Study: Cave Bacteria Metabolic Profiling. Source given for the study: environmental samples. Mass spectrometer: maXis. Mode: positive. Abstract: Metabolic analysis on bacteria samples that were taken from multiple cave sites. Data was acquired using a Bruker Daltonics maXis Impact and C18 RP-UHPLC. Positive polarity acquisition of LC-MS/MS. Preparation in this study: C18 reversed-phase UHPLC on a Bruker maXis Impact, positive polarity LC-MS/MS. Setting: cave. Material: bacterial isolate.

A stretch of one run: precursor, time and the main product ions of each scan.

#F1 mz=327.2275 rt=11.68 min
115.961|0.216
117.961|0.131
192.872|0.134
215.886|0.287
220.869|0.149
228.894|0.144
233.900|0.147
243.887|0.154
325.212|0.213
327.225|1.000

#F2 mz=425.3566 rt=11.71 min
116.981|0.236
142.998|0.210
160.988|0.217
174.992|0.212
181.050|0.156
184.986|0.157
189.006|0.236
191.021|0.153
195.073|0.178
425.359|1.000

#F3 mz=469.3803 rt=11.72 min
158.126|0.081
186.980|0.086
188.999|0.129
190.994|0.092
213.040|0.089
217.039|0.117
271.059|0.086
337.167|0.095
341.177|0.109
469.383|1.000

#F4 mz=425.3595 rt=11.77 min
118.972|0.230
143.002|0.224
155.005|0.271
158.972|0.212
174.988|0.426
184.978|0.210
189.009|0.400
191.007|0.252
200.993|0.278
425.356|1.000

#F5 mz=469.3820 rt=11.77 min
84.047|0.110
189.006|0.138
197.038|0.087
233.084|0.094
261.132|0.087
275.231|0.095
319.153|0.089
343.195|0.087
347.070|0.101
469.387|1.000

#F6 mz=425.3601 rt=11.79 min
143.001|0.255
145.019|0.238
173.010|0.419
174.993|0.267
181.050|0.214
184.976|0.212
189.005|0.345
199.026|0.246
200.995|0.222
425.361|1.000

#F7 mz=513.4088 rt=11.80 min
130.163|0.110
132.991|0.098
138.058|0.110
140.065|0.101
223.122|0.103
283.258|0.260
327.225|0.149
328.251|0.110
343.224|0.134
513.409|1.000

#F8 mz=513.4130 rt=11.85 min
88.009|0.087
256.259|0.164
283.261|0.211
283.289|0.137
315.187|0.091
329.238|0.082
343.231|0.095
354.819|0.086
449.224|0.089
513.410|1.000

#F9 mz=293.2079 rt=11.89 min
115.964|1.000
116.971|0.131
117.960|0.650
119.956|0.132
133.974|0.161
157.103|0.106
198.870|0.089
202.101|0.092
211.947|0.179
249.965|0.099

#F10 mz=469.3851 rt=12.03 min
140.069|0.158
162.965|0.091
167.022|0.097
186.996|0.111
199.037|0.117
222.191|0.099
227.178|0.093
339.022|0.107
340.198|0.109
469.382|1.000

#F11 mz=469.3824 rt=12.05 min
132.997|0.101
143.082|0.106
177.037|0.099
187.002|0.119
235.108|0.101
253.134|0.116
257.995|0.108
466.552|0.097
467.562|0.116
469.385|1.000

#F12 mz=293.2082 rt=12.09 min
76.938|0.244
115.964|1.000
117.960|0.413
119.954|0.139
128.964|0.094
133.971|0.143
147.083|0.136
211.949|0.153
229.953|0.096
291.271|0.108

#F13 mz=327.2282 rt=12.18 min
115.966|0.138
210.881|0.115
212.876|0.147
217.884|0.146
230.873|0.144
233.896|0.113
235.892|0.126
240.872|0.156
325.213|0.151
327.229|1.000

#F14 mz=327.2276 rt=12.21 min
192.872|0.113
202.874|0.148
217.888|0.139
220.863|0.130
230.865|0.135
233.902|0.123
238.875|0.114
243.887|0.191
325.207|0.144
327.226|1.000

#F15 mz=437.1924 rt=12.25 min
115.071|0.132
149.035|0.141
167.081|0.139
184.988|0.144
189.012|0.177
251.010|0.128
257.093|0.128
267.106|0.130
435.319|0.132
437.190|1.000

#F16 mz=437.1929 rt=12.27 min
121.954|0.160
145.096|0.152
175.002|0.220
184.982|0.210
255.051|0.194
267.128|0.160
313.161|0.260
371.197|0.202
435.331|0.158
437.191|1.000

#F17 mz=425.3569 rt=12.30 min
140.999|0.155
172.993|0.177
174.999|0.204
184.983|0.175
185.017|0.199
189.005|0.196
195.063|0.267
199.026|0.182
201.001|0.313
425.359|1.000

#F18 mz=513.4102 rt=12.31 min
101.074|0.130
111.047|0.116
238.098|0.111
256.267|0.119
283.261|0.125
343.220|0.138
377.168|0.112
399.279|0.109
511.398|0.116
513.407|1.000

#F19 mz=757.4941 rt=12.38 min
74.047|0.068
195.003|1.000
195.999|0.115
198.971|0.063
253.086|0.062
263.216|0.060
437.213|0.069
563.498|0.231
755.444|0.235
757.498|0.183

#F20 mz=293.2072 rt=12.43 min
115.964|0.650
116.975|0.206
117.960|1.000
119.955|0.199
133.974|0.137
135.969|0.118
149.025|0.123
211.945|0.161
229.958|0.232
234.882|0.185

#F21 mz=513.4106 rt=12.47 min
87.045|0.112
211.097|0.091
247.047|0.096
256.261|0.119
270.221|0.087
283.269|0.132
328.224|0.112
349.191|0.085
381.780|0.095
513.408|1.000

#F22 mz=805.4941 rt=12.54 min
176.987|0.101
198.974|0.457
216.981|0.127
217.015|0.112
321.240|0.101
369.231|0.105
501.261|0.129
538.264|0.115
803.887|0.141
805.494|1.000

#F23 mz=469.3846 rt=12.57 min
162.954|0.087
170.992|0.113
185.016|0.091
189.004|0.090
217.039|0.083
405.359|0.086
451.332|0.087
466.525|0.103
467.260|0.100
469.386|1.000

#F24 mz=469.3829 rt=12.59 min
116.052|0.133
140.059|0.118
184.987|0.126
189.011|0.127
189.051|0.130
198.997|0.119
339.173|0.136
399.287|0.125
466.537|0.120
469.380|1.000

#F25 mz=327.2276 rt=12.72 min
116.966|0.175
210.884|0.154
215.889|0.226
220.868|0.162
228.889|0.153
233.896|0.335
261.884|0.190
263.894|0.147
325.212|0.156
327.227|1.000

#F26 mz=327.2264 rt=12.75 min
115.962|0.127
116.968|0.163
117.955|0.106
210.882|0.126
215.886|0.260
233.898|0.253
238.877|0.104
256.887|0.118
325.215|0.186
327.226|1.000

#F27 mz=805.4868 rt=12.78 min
139.115|0.132
198.972|0.671
216.990|0.157
246.073|0.130
251.233|0.134
382.012|0.157
589.526|0.182
730.567|0.130
731.464|0.128
805.491|1.000

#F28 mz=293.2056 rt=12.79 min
115.963|1.000
117.958|0.610
118.969|0.151
119.958|0.223
133.974|0.400
135.970|0.228
211.939|0.245
246.211|0.168
247.971|0.221
254.277|0.149

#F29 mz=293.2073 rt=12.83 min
97.113|0.108
115.963|0.320
117.961|1.000
119.955|0.094
125.966|0.087
133.975|0.105
197.951|0.087
229.953|0.097
247.963|0.096
291.262|0.139

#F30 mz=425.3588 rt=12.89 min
145.017|0.251
167.034|0.205
171.007|0.198
173.007|0.261
174.987|0.188
185.017|0.232
187.005|0.190
189.004|0.196
289.113|0.169
425.356|1.000

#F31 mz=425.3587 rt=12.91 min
170.993|0.154
171.040|0.129
173.000|0.096
174.998|0.129
176.981|0.135
181.051|0.099
185.003|0.102
187.011|0.120
343.189|0.098
425.357|1.000

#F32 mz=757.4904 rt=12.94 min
195.002|1.000
196.008|0.082
196.031|0.060
311.127|0.062
343.215|0.079
402.215|0.057
563.504|0.113
585.478|0.085
755.465|0.158
757.493|0.132

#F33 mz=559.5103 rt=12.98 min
231.074|0.126
233.081|0.118
256.086|0.136
327.238|0.120
373.187|0.148
376.223|0.122
470.052|0.120
497.913|0.142
557.441|0.814
559.511|1.000

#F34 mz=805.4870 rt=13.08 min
90.974|0.148
198.972|1.000
199.972|0.153
250.172|0.153
331.201|0.148
459.156|0.177
614.125|0.148
706.484|0.160
803.049|0.172
805.497|0.959

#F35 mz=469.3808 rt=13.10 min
116.062|0.069
153.024|0.102
176.001|0.080
189.018|0.127
223.071|0.072
337.168|0.084
373.198|0.092
466.540|0.078
467.541|0.122
469.380|1.000

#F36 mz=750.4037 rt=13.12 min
101.074|0.047
195.004|0.043
296.018|0.040
563.493|0.051
693.341|0.041
709.375|1.000
710.378|0.352
710.470|0.061
711.371|0.578
712.381|0.199

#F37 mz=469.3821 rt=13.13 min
119.086|0.081
130.995|0.068
146.024|0.074
199.074|0.067
293.128|0.078
333.245|0.069
339.171|0.066
342.165|0.069
413.143|0.066
469.383|1.000

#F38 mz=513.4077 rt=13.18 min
88.078|0.139
138.067|0.112
164.918|0.106
179.071|0.095
255.231|0.095
256.265|0.242
283.261|0.245
369.811|0.094
443.147|0.158
513.408|1.000

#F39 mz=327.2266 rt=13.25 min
107.084|0.106
115.960|0.143
192.871|0.116
211.108|0.134
215.891|0.237
220.874|0.113
230.868|0.201
243.881|0.129
246.876|0.101
327.227|1.000

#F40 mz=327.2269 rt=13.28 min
115.965|0.069
126.966|0.063
192.879|0.087
210.187|0.062
216.889|0.108
230.869|0.092
233.900|0.093
243.876|0.144
325.211|0.150
327.227|1.000

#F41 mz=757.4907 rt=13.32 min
158.982|0.082
195.002|1.000
197.008|0.083
438.360|0.096
563.503|0.154
564.497|0.118
565.496|0.095
585.458|0.090
755.459|0.286
757.488|0.195

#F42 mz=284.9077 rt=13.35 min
115.962|0.415
126.970|0.283
192.870|1.000
210.882|0.748
212.880|0.450
217.878|0.279
228.891|0.391
230.876|0.354
231.864|0.286
233.897|0.353

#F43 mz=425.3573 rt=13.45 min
116.986|0.251
158.991|0.190
169.002|0.155
172.992|0.163
174.989|0.165
186.014|0.153
198.999|0.167
267.102|0.155
343.194|0.227
425.356|1.000

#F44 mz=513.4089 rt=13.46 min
116.107|0.103
201.016|0.110
229.237|0.103
245.120|0.128
256.262|0.224
266.164|0.110
283.261|0.211
373.242|0.111
406.812|0.115
513.410|1.000

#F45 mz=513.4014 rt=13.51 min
141.070|1.000
163.909|0.458
256.257|0.702
283.264|0.954
299.196|0.481
335.119|0.504
413.199|0.519
495.232|0.481
496.972|0.496
511.244|0.641

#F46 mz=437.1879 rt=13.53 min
127.007|0.110
149.019|0.115
173.013|0.109
227.990|0.119
304.178|0.109
347.297|0.119
355.257|0.099
360.916|0.099
396.296|0.106
437.188|1.000

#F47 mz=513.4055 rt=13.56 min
256.257|0.098
283.259|0.161
284.282|0.192
286.283|0.105
305.278|0.106
315.175|0.098
355.094|0.103
439.788|0.101
480.072|0.111
513.406|1.000

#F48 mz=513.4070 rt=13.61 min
158.961|0.112
183.974|0.121
256.261|0.187
279.068|0.104
283.267|0.146
287.158|0.104
345.230|0.109
374.221|0.115
398.983|0.107
513.406|1.000

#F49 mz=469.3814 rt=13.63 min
155.016|0.096
189.007|0.124
193.114|0.096
242.206|0.089
255.084|0.159
301.207|0.124
335.127|0.131
339.177|0.125
341.161|0.097
469.380|1.000

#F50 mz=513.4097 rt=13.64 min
140.961|0.112
234.077|0.099
256.253|0.163
257.274|0.109
327.222|0.158
333.175|0.115
334.282|0.103
345.189|0.109
427.067|0.103
513.405|1.000

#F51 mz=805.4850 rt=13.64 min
151.043|0.103
198.973|0.543
216.976|0.112
238.051|0.098
330.213|0.105
346.331|0.128
355.258|0.103
473.439|0.110
523.227|0.219
805.481|1.000

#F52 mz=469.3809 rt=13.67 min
133.077|0.114
170.992|0.118
175.040|0.114
186.056|0.114
211.030|0.116
239.070|0.123
299.168|0.137
467.399|0.121
467.535|0.188
469.379|1.000

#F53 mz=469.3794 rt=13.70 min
169.038|0.128
213.012|0.126
239.076|0.158
299.120|0.119
318.181|0.125
337.160|0.189
421.250|0.177
466.540|0.134
467.531|0.140
469.381|1.000

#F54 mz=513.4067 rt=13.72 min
132.995|0.113
159.012|0.104
211.030|0.103
228.230|0.116
284.259|0.108
325.198|0.127
327.219|0.126
355.263|0.106
445.115|0.104
513.412|1.000

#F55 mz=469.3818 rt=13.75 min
140.076|0.127
174.987|0.131
199.028|0.097
215.243|0.125
301.204|0.147
341.170|0.148
355.270|0.100
357.161|0.107
466.533|0.193
469.380|1.000

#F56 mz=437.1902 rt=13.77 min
98.970|0.124
131.001|0.122
185.059|0.135
279.084|0.120
281.154|0.135
371.207|0.133
391.113|0.127
393.229|0.154
435.297|0.125
437.189|1.000

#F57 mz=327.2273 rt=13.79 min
128.961|0.157
194.865|0.102
215.890|0.170
233.897|0.167
235.891|0.141
238.882|0.156
244.880|0.129
248.900|0.103
325.211|0.250
327.227|1.000

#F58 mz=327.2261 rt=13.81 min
168.991|0.101
210.882|0.107
215.888|0.215
217.880|0.165
220.868|0.108
222.860|0.132
229.147|0.145
245.877|0.159
325.215|0.205
327.225|1.000

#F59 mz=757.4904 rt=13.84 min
123.124|0.088
195.001|1.000
563.489|0.128
564.494|0.131
565.512|0.086
585.485|0.079
723.799|0.083
755.443|0.156
755.455|0.133
757.501|0.213

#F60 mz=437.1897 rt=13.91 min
174.996|0.199
182.051|0.133
231.079|0.217
232.078|0.101
306.129|0.106
310.149|0.118
311.094|0.109
327.222|0.178
391.164|0.101
437.193|1.000

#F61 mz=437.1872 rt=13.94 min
48.913|0.142
141.188|0.131
197.056|0.117
197.132|0.111
226.949|0.159
229.129|0.114
249.122|0.124
393.230|0.149
435.315|0.149
437.187|1.000

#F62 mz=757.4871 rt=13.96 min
195.002|1.000
196.004|0.067
265.242|0.043
299.257|0.040
563.500|0.173
564.500|0.095
585.468|0.039
755.448|0.124
755.504|0.049
757.486|0.193

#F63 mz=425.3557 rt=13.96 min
131.012|0.111
135.973|0.119
150.987|0.112
167.032|0.107
199.019|0.114
203.155|0.133
383.246|0.140
423.192|0.128
423.297|0.146
425.355|1.000
